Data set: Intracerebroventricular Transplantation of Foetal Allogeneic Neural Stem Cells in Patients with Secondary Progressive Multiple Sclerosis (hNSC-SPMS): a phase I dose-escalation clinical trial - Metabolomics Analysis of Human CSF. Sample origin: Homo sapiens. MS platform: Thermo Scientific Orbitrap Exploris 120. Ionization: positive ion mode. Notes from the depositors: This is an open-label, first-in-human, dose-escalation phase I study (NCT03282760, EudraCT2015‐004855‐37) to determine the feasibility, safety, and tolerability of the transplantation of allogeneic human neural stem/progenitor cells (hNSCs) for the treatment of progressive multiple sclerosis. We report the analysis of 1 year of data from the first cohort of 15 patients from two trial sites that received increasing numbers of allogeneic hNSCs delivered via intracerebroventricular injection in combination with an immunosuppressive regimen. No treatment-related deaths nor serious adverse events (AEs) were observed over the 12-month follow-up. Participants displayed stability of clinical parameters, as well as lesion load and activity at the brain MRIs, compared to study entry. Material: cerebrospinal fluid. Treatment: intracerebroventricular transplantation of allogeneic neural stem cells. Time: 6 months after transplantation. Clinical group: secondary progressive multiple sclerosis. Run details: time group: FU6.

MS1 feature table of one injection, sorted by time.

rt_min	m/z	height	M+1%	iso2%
1.86	157.086	6.2e4	-	-
1.86	427.221	5.7e4	-	-
1.86	115.039	5.4e4	-	-
1.86	243.195	5.2e4	-	-
1.86	130.050	4.8e4	-	-
1.86	159.102	3.1e5	-	-
1.86	149.953	2.0e5	-	-
1.86	121.065	1.7e5	-	-
1.86	283.115	9.1e4	-	-
1.86	185.080	9.1e4	-	-
1.86	114.055	9.0e4	-	-
1.86	766.869	7.9e4	-	-
1.86	295.115	7.6e4	-	-
1.86	175.090	6.6e4	-	-
1.86	112.967	6.2e4	-	-
1.86	411.094	6.1e4	-	-
1.86	132.066	4.9e4	-	-
1.86	152.071	4.1e4	-	-
1.87	345.227	2.2e5	-	-
1.87	141.091	1.9e5	-	-
1.87	257.168	1.8e5	-	-
1.87	192.976	1.7e5	-	-
1.87	112.528	1.0e5	-	-
1.87	767.092	1.0e5	-	-
1.87	128.071	1.0e5	-	-
1.87	766.980	7.5e4	-	-
1.87	200.972	7.3e4	-	-
1.87	227.128	7.3e4	-	-
1.87	95.502	6.6e4	-	-
1.87	239.237	4.6e4	-	-
1.87	118.086	7.4e5	-	-
1.87	211.144	7.2e5	-	-
1.87	361.222	2.8e5	-	-
1.87	862.853	1.3e5	-	-
1.87	273.097	1.1e5	-	-
1.87	132.102	9.0e4	-	-
1.87	169.122	8.9e4	-	-
1.87	157.988	8.6e4	-	-
1.87	255.120	8.5e4	-	-
1.87	178.991	6.0e4	-	-
1.87	101.096	6.0e4	-	-
1.87	237.221	5.8e4	-	-
1.87	285.242	5.1e4	-	-
1.87	369.352	4.8e4	-	-
1.88	84.044	3.5e5	-	-
1.88	567.336	2.6e5	-	-
1.88	102.055	1.8e5	-	-
1.88	144.066	1.7e5	-	-
1.88	321.131	1.5e5	-	-
1.88	110.060	1.0e5	-	-
1.88	123.081	9.2e4	-	-
1.88	209.115	8.8e4	-	-
1.88	111.039	7.2e4	-	-
1.88	153.949	7.1e4	-	-
1.88	859.600	6.9e4	-	-
1.88	764.313	6.6e4	-	-
1.88	187.126	5.9e4	-	-
1.88	149.117	6.1e5	-	-
1.88	102.034	3.9e5	-	-
1.88	99.014	3.4e5	-	-
1.88	98.014	2.5e5	-	-
1.88	127.039	2.4e5	-	-
1.88	100.076	2.4e5	-	-
1.88	90.008	2.1e5	-	-
1.88	269.211	1.6e5	-	-
1.88	113.096	1.5e5	-	-
1.88	103.508	1.4e5	-	-
1.88	126.055	9.8e4	-	-
1.88	158.986	6.2e4	-	-
1.88	224.127	5.0e4	-	-
1.88	173.081	4.1e4	-	-
1.89	111.519	4.0e5	-	-
1.89	441.246	2.6e5	-	-
1.89	862.978	7.8e4	-	-
1.89	136.062	7.2e4	-	-
1.89	223.180	6.3e4	-	-
1.89	194.115	6.8e5	-	-
1.89	172.133	2.6e5	-	-
1.89	281.172	1.1e5	-	-
1.89	157.086	7.8e4	-	-
1.89	341.157	6.0e4	-	-
1.89	441.189	5.2e4	-	-
1.89	241.180	5.2e4	-	-
1.89	185.154	5.0e4	-	-
1.89	75.100	4.9e4	-	-
1.89	891.385	4.6e4	-	-
1.89	151.075	4.2e4	-	-
1.89	215.125	4.9e5	-	-
1.89	97.515	3.2e5	-	-
1.89	102.509	2.3e5	-	-
1.89	156.991	1.5e5	-	-
1.89	94.502	9.9e4	-	-
1.89	303.058	8.8e4	-	-
1.89	217.180	7.5e4	-	-
1.89	213.076	5.6e4	-	-
1.89	179.107	5.4e4	-	-
1.89	127.075	5.2e4	-	-
1.89	116.107	5.2e4	-	-
1.90	309.215	4.6e5	-	-
1.90	119.086	3.0e5	-	-
1.90	94.045	2.9e5	-	-
1.90	93.504	1.8e5	-	-
1.90	251.185	1.4e5	-	-
1.90	259.154	8.5e4	-	-
1.90	862.727	7.4e4	-	-
1.90	184.485	4.4e4	-	-
1.90	273.167	4.6e5	-	-
1.90	620.422	1.6e5	-	-
1.90	625.377	1.6e5	-	-
1.90	581.351	1.5e5	-	-
1.90	576.396	1.5e5	-	-
1.90	109.101	1.4e5	-	-
1.90	201.185	1.3e5	-	-
1.90	664.448	1.3e5	-	-
1.90	520.139	1.2e5	-	-
1.90	368.210	1.0e5	-	-
1.90	112.520	8.2e4	-	-
1.90	767.315	5.3e4	-	-
1.90	225.112	4.5e4	-	-
1.90	121.958	4.4e4	-	-
1.90	113.060	4.1e4	-	-
1.91	118.528	3.2e5	-	-
1.91	212.047	2.8e5	-	-
1.91	137.133	2.1e5	-	-
1.91	115.016	1.1e5	-	-
1.91	153.127	1.0e5	-	-
1.91	265.104	9.6e4	-	-
1.91	767.205	8.7e4	-	-
1.91	311.146	6.9e4	-	-
1.91	331.173	5.6e4	-	-
1.91	125.096	4.5e4	-	-
1.91	99.014	4.0e5	-	-
1.91	175.034	2.3e5	-	-
1.91	114.017	1.9e5	-	-
1.91	211.130	1.5e5	-	-
1.91	445.278	1.5e5	-	-
1.91	116.015	8.3e4	-	-
1.91	135.117	7.8e4	-	-
1.91	253.104	4.8e4	-	-
1.91	295.152	4.0e4	-	-
1.92	441.246	2.8e5	-	-
1.92	88.509	2.2e5	-	-
1.92	90.008	2.1e5	-	-
1.92	89.008	1.5e5	-	-
1.92	104.507	8.7e4	-	-
1.92	285.204	7.8e4	-	-
1.92	344.215	6.2e4	-	-
1.92	201.112	6.2e4	-	-
1.92	235.094	5.4e4	-	-
1.92	181.122	5.4e4	-	-
1.92	213.149	4.7e4	-	-
1.92	536.166	4.2e4	-	-
1.92	140.068	4.3e5	-	-
1.92	198.149	4.2e5	-	-
1.92	269.136	2.7e5	-	-
1.92	131.974	2.5e5	-	-
1.92	183.987	6.5e4	-	-
1.92	313.162	6.3e4	-	-
1.92	171.985	6.0e4	-	-
1.92	165.091	4.8e4	-	-
1.93	171.014	3.0e5	-	-
1.93	194.030	2.7e5	-	-
1.93	172.956	2.1e5	-	-
1.93	585.271	1.7e5	-	-
1.93	205.081	1.4e5	-	-
1.93	327.217	1.1e5	-	-
1.93	291.196	1.0e5	-	-
1.93	339.141	6.5e4	-	-
1.93	277.105	5.9e4	-	-
1.93	209.154	5.1e4	-	-
1.93	309.167	4.6e4	-	-
1.93	309.131	4.2e4	-	-
1.93	153.055	3.7e5	-	-
1.93	367.209	2.7e5	-	-
1.93	267.157	2.7e5	-	-
1.93	376.202	2.2e5	-	-
1.93	225.043	1.1e5	-	-
1.93	353.157	1.0e5	-	-
1.93	152.995	8.3e4	-	-
1.93	227.164	7.6e4	-	-
1.93	359.029	7.3e4	-	-
1.93	119.523	6.4e4	-	-
1.93	480.157	5.6e4	-	-
1.93	223.094	5.5e4	-	-
1.93	291.120	5.0e4	-	-
1.93	345.227	3.6e5	-	-
1.93	111.522	2.1e5	-	-
1.93	265.035	1.3e5	-	-
1.93	127.112	1.3e5	-	-
1.93	113.017	1.3e5	-	-
1.93	683.419	9.4e4	-	-
1.93	145.122	8.5e4	-	-
1.93	417.032	7.8e4	-	-
1.93	639.393	6.9e4	-	-
1.93	128.107	5.3e4	-	-
1.93	184.133	5.1e4	-	-
1.94	159.969	4.4e5	-	-
1.94	302.020	4.0e5	-	-
1.94	158.964	3.1e5	-	-
1.94	135.003	2.3e5	-	-
1.94	151.024	2.2e5	-	-
1.94	199.169	2.1e5	-	-
1.94	283.030	1.8e5	-	-
1.94	207.087	1.6e5	-	-
1.94	180.990	1.5e5	-	-
1.94	239.162	1.5e5	-	-
1.94	195.993	1.4e5	-	-
1.94	341.034	1.2e5	-	-
1.94	232.986	1.2e5	-	-
1.94	181.988	1.1e5	-	-
1.94	186.981	1.1e5	-	-
1.94	139.988	1.0e5	-	-
1.94	174.953	7.4e4	-	-
1.94	185.983	7.2e4	-	-
1.94	201.991	5.8e4	-	-
1.94	138.995	4.9e4	-	-
1.94	209.946	4.8e4	-	-
1.94	168.055	7.4e5	-	-
1.94	177.040	7.2e5	-	-
1.94	329.160	6.7e5	-	-
1.94	150.044	5.6e5	-	-
1.94	166.112	3.9e5	-	-
1.94	191.071	3.7e5	-	-
1.94	169.035	3.6e5	-	-
1.94	109.522	2.8e5	-	-
1.94	192.051	2.3e5	-	-
1.94	279.120	2.1e5	-	-
1.94	256.264	1.5e5	-	-
1.94	174.040	1.0e5	-	-
1.94	667.177	9.9e4	56	-
1.94	208.132	8.6e4	-	-
1.94	235.133	8.6e4	-	-
1.94	186.149	6.5e4	-	-
1.94	139.963	6.0e4	-	-
1.94	187.133	5.6e4	-	-
1.94	151.112	5.3e4	-	-
1.94	649.125	5.1e4	-	-
1.94	224.988	4.7e4	-	-
1.95	315.264	3.6e5	-	-
1.95	331.209	3.3e5	-	-
1.95	103.956	1.9e5	-	-
1.95	274.165	9.0e4	-	-
1.95	160.097	7.0e4	-	-
1.95	207.018	6.7e4	-	-
1.95	109.524	5.0e4	-	-
1.95	251.201	4.2e4	-	-
1.95	143.107	5.0e5	-	-
1.95	371.240	2.3e5	-	-
1.95	130.533	2.2e5	-	-
1.95	349.259	2.1e5	-	-
1.95	205.081	2.0e5	-	-
1.95	295.227	1.7e5	-	-
1.95	313.237	1.4e5	-	-
1.95	331.248	1.1e5	-	-
1.95	293.136	6.6e4	-	-
1.95	89.060	6.5e4	-	-
1.95	537.150	6.1e4	-	-
1.96	110.522	7.4e5	-	-
1.96	426.218	3.8e5	-	-
1.96	90.008	2.5e5	-	-
1.96	107.071	2.0e5	-	-
1.96	147.984	1.8e5	-	-
1.96	110.519	1.5e5	-	-
1.96	68.993	1.4e5	-	-
1.96	467.800	1.4e5	-	-
1.96	109.101	1.3e5	-	-
1.96	207.099	7.6e4	-	-
1.96	426.251	7.5e4	-	-
1.96	145.979	6.3e4	-	-
1.96	243.195	5.1e4	-	-
1.96	197.117	4.1e4	-	-
1.96	212.165	7.3e5	-	-
1.96	177.127	6.4e5	-	-
1.96	109.023	5.0e5	-	-
1.96	423.773	9.8e4	-	-
1.96	257.136	9.6e4	-	-
1.96	239.089	9.2e4	-	-
1.96	237.110	8.8e4	-	-
1.96	132.531	8.1e4	-	-
1.96	704.212	5.3e4	-	-
1.96	709.168	5.0e4	-	-
1.96	159.113	4.8e4	-	-
1.97	367.209	3.9e5	20	-
1.97	207.159	3.0e5	-	-
1.97	215.128	6.4e4	-	-
1.97	303.058	6.1e4	-	-
1.97	251.162	3.0e5	-	-
1.97	519.139	2.9e5	-	-
1.97	327.217	2.4e5	-	-
1.97	520.340	1.8e5	37	-
1.97	131.534	1.7e5	-	-
1.97	283.151	1.1e5	-	-
1.97	269.139	1.0e5	-	-
1.97	223.130	7.5e4	-	-
1.97	211.169	6.8e4	-	-
1.97	171.101	5.9e4	-	-
1.97	337.162	5.3e4	-	-
1.97	329.194	4.4e4	-	-
1.97	429.089	4.2e4	-	-
1.97	284.295	4.0e4	-	-
1.98	115.073	6.7e5	-	-
1.98	73.047	3.1e5	-	-
1.98	91.057	2.3e5	-	-
1.98	264.157	2.1e5	-	-
1.98	131.089	1.2e5	-	-
1.98	249.110	8.5e4	-	-
1.98	521.136	7.0e4	-	-
1.98	111.081	6.5e4	-	-
1.98	595.156	6.1e4	-	-
1.98	281.136	5.8e4	-	-
1.98	126.972	5.4e4	-	-
1.98	379.173	4.5e4	-	-
1.98	233.078	4.5e5	-	-
1.98	121.966	4.3e5	-	-
1.98	123.964	2.5e5	-	-
1.98	179.064	1.5e5	-	-
1.98	153.127	9.1e4	-	-
1.98	383.204	7.8e4	-	-
1.98	307.152	7.0e4	-	-
1.98	174.029	5.5e4	-	-
1.98	487.110	4.2e4	-	-
1.98	183.078	4.9e5	-	-
1.98	217.081	1.1e5	-	-
1.98	129.128	9.8e4	-	-
1.98	311.147	6.3e4	-	-
1.98	149.023	5.7e4	-	-
1.98	213.185	5.6e4	-	-
1.98	116.524	5.3e4	-	-
1.98	179.106	4.2e4	-	-
1.98	381.189	4.1e4	-	-
1.99	628.195	4.8e5	-	-
1.99	230.248	4.0e5	-	-
1.99	301.285	3.0e5	-	-
1.99	139.075	1.7e5	-	-
1.99	702.214	1.4e5	-	-
1.99	474.808	7.9e4	-	-
1.99	241.144	4.6e4	-	-
1.99	216.196	4.3e5	-	-
1.99	238.178	3.7e5	-	-
1.99	376.202	1.9e5	-	-
1.99	155.994	7.8e4	-	-
1.99	452.795	7.8e4	-	-
1.99	309.204	6.9e4	-	-
1.99	566.889	4.9e4	-	-
2.00	222.146	5.8e5	-	-
2.00	200.164	2.7e5	-	-
2.00	99.081	1.0e5	-	-
2.00	295.151	9.7e4	-	-
2.00	393.189	4.1e4	-	-
2.00	161.096	4.3e5	-	-
2.00	389.251	2.0e5	-	-
2.00	229.216	1.4e5	-	-
2.00	272.258	1.3e5	-	-
2.00	323.146	7.8e4	-	-
2.00	179.107	7.5e4	-	-
2.00	171.102	6.6e4	-	-
2.00	335.147	4.5e4	-	-
2.01	151.123	3.6e5	-	-
2.01	288.155	3.1e5	-	-
2.01	271.053	2.4e5	-	-
2.01	369.264	1.7e5	-	-
2.01	198.185	1.6e5	-	-
2.01	344.316	1.3e5	-	-
2.01	288.253	1.1e5	-	-
2.01	544.346	1.1e5	-	-
2.01	87.081	7.2e4	-	-
2.01	443.241	6.9e4	-	-
2.01	181.159	6.5e4	-	-
2.01	152.016	5.8e4	-	-
2.01	363.178	5.5e4	-	-
2.01	385.184	5.1e4	-	-
2.01	132.066	4.6e4	-	-
2.01	207.124	4.4e4	-	-
2.01	349.162	4.2e4	-	-
2.01	361.080	5.8e5	-	-
2.01	110.521	2.2e5	-	-
2.01	339.040	2.0e5	-	-
2.01	119.014	1.6e5	-	-
2.01	230.106	1.4e5	-	-
2.01	114.066	9.7e4	-	-
2.01	251.125	9.2e4	-	-
2.01	137.107	8.8e4	-	-
2.01	105.954	8.3e4	-	-
2.01	742.196	8.1e4	-	-
2.01	229.143	8.0e4	-	-
2.01	305.136	7.5e4	-	-
2.01	109.524	6.1e4	-	-
2.02	186.131	3.1e5	-	-
2.02	422.311	2.6e5	21	-
2.02	171.149	2.1e5	-	-
2.02	213.142	1.8e5	-	-
2.02	115.077	1.7e5	-	-
2.02	703.575	1.0e5	-	-
2.02	84.081	6.1e4	-	-
2.02	221.115	5.9e4	-	-
2.02	433.799	4.6e4	-	-
2.02	554.176	2.8e5	45	28
2.02	629.196	2.3e5	-	-
2.02	297.167	2.2e5	-	-
2.02	703.215	7.3e4	-	-
